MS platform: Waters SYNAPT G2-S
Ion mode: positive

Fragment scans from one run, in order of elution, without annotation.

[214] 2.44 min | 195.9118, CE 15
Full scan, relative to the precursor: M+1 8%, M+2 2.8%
strong (>30%): 154.0778 72.9369 77.0249 138.9519 162.0478 183.1884 106.9551 178.0808 109.9586 167.0718 115.9650 165.0665 187.8321 96.9604 120.9535 131.9732 113.9393 181.0858

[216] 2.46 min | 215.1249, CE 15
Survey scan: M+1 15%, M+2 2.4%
strong (>30%): 136.9213 215.1218 96.9390 132.0584 157.0812 136.9296 145.0673 157.0272 152.9209 167.0751 116.9300 100.9321 134.9108 152.0652 156.8869
medium (5-30%): 170.0765 184.0779 198.1292

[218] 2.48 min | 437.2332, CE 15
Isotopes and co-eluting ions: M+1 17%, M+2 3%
strong (>30%): 437.2334

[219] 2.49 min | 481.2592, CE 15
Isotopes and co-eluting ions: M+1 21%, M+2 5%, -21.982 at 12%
strong (>30%): 481.2589

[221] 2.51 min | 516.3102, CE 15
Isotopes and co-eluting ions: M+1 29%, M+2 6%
strong (>30%): 516.3130 86.0952 314.3204 253.8916 418.2434 442.6553 474.7288
medium (5-30%): 400.1289 418.1560 508.2613 355.1607 389.2325 176.0277 237.0161 377.7373 407.1428 330.7931 457.1981

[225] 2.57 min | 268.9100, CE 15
strong (>30%): 210.8828 111.0322 134.9756 212.8279 209.1016 170.8757 236.0928 207.0963 152.9129 150.9157 94.0626 209.0594 170.1024 224.1616 118.8995 211.1511 230.8838 201.0819

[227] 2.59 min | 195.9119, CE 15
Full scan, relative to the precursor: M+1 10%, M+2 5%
strong (>30%): 72.9359 157.0893 165.0550 134.9722 139.9476 184.0522 110.9754 169.9185 72.9390

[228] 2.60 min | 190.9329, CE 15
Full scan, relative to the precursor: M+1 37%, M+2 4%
strong (>30%): 132.9000 84.9592 104.0170 175.0519 68.0514 81.0326 131.0835 66.9859 146.9984 98.0982
medium (5-30%): 116.9297 111.9777 149.1073 151.9796 153.9090

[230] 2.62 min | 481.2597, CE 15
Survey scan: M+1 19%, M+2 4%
strong (>30%): 481.2597

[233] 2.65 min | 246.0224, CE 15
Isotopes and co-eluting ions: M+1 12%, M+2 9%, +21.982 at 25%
strong (>30%): 149.9055 132.9036 167.9158
medium (5-30%): 150.9121 190.9320 142.0748 132.8993 115.0560 166.0629 214.8405 133.9103 133.9037 165.9199 183.0735 166.9109 165.0717 214.1140 72.9378

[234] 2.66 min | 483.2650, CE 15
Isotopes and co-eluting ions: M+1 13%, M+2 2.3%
strong (>30%): 483.2614 483.2703 251.0901
medium (5-30%): 401.3923 281.1206 434.1910 120.0796 262.0750 70.0654 318.0778 158.0919 221.9577 337.6565 297.1825 293.0170 291.8243 322.1060 467.2388

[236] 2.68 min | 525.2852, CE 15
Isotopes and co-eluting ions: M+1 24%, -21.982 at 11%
strong (>30%): 525.2852

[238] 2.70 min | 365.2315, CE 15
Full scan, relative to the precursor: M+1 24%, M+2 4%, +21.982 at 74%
strong (>30%): 329.2091 262.9071 175.1129 182.1108 120.0820 117.0688 221.1377 157.1019 308.7503 171.8614 209.1320 149.0975 211.1486 289.8372 189.1287 211.1049 135.0696 205.1012

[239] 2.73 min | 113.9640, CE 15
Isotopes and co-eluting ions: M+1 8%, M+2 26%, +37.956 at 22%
strong (>30%): 101.2002

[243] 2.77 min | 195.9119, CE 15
strong (>30%): 85.0651 128.9645 163.9667 154.9651 121.9545 149.1041 151.0779 120.9384 114.9671 72.9373 155.0826 74.9365 142.9340 144.0798

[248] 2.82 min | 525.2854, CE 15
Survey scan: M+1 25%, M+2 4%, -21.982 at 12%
strong (>30%): 525.2850
weak (<5%): 297.3215 368.8896 428.5191 416.7983 501.4359 494.2040 392.3118 86.0696 155.9984 315.8843 481.2383 324.9926 293.9967 331.6671 107.0142 201.1316 249.9057

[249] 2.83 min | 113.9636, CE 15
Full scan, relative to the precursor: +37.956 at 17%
strong (>30%): 55.6358

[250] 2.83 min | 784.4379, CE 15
strong (>30%): 713.8537 86.0317 638.7374 486.0931 302.1339 315.9272 371.0939 586.3115 423.0413 464.6727 747.6334 353.1977 451.1427 565.3484 734.8235 767.2047 499.2781 509.0898

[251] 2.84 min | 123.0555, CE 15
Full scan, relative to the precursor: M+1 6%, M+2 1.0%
strong (>30%): 78.0331 123.0537 95.0600 105.0451

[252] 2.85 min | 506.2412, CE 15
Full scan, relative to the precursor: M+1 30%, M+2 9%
strong (>30%): 386.7384 159.0900 406.1348 240.0389 286.0953 465.2708 259.0888 388.7325 184.8173 351.1985 240.0454 223.0021 338.9397 447.1687 307.7881 308.1689 149.0006 236.0182

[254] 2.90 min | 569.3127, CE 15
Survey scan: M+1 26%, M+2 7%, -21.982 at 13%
strong (>30%): 569.3121

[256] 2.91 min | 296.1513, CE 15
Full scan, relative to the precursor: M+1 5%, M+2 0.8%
strong (>30%): 290.0724 127.0604 136.0607 156.0642 174.9062 151.9151 224.2519 179.0392 55.9362 171.1163 233.8827 281.1001 213.0203 253.9077 175.0099 172.8759 255.8786 207.8356

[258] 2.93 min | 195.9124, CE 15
strong (>30%): 120.9532 129.0475 165.0670 158.0499
medium (5-30%): 133.9136 72.0747 158.0360 72.9367 165.0721

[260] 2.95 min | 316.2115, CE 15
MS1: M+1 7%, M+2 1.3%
strong (>30%): 316.2101 57.0004 116.0336 58.9357 131.9064 72.9552 79.8939 202.8973 275.8336 171.8574 120.9220
medium (5-30%): 106.8880 196.9554 245.8917 299.0875 186.0906 147.0046 181.1285

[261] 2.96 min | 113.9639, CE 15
strong (>30%): 70.4100

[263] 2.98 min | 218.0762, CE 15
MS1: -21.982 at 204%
strong (>30%): 118.9187 204.1465 204.0903 195.1183 167.0747 177.9034 149.1022 184.0344 201.0450 120.9524 143.0691 176.9275 139.0068 173.9753
medium (5-30%): 171.9651 133.0233 116.9331 122.0743

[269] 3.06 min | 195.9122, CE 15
strong (>30%): 155.0870 152.0640 165.0685 140.9619 115.9604 69.9358 127.9031 121.0877 120.9529 168.9322
medium (5-30%): 74.9345 113.9631 136.9308 155.9832 113.9430 122.9950 157.1016 115.9657

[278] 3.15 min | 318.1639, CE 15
strong (>30%): 151.9227 233.1119 240.9575 256.0273 159.0008 248.8232 119.0497 118.9216 138.1323 140.9470 142.0761 191.9850 99.0482 159.0912 198.8656 172.8649 115.8847 208.9331

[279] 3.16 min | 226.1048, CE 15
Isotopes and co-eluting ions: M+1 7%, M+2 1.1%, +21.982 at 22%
strong (>30%): 149.9085 132.9056 128.9137 216.8564
medium (5-30%): 167.9159 155.9973 72.9365 132.8987 200.8900 152.9130 122.9103 143.8984 99.0440 130.0497 190.9366 165.0715 202.2436 150.1496

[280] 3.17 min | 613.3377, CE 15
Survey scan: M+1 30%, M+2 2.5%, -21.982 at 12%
strong (>30%): 613.3374
weak (<5%): 531.6249 496.9912 507.7715 426.8666 155.0847 357.7873 326.9555 517.7874 185.0340 564.8763 426.1712 576.4214 586.6074 286.0096
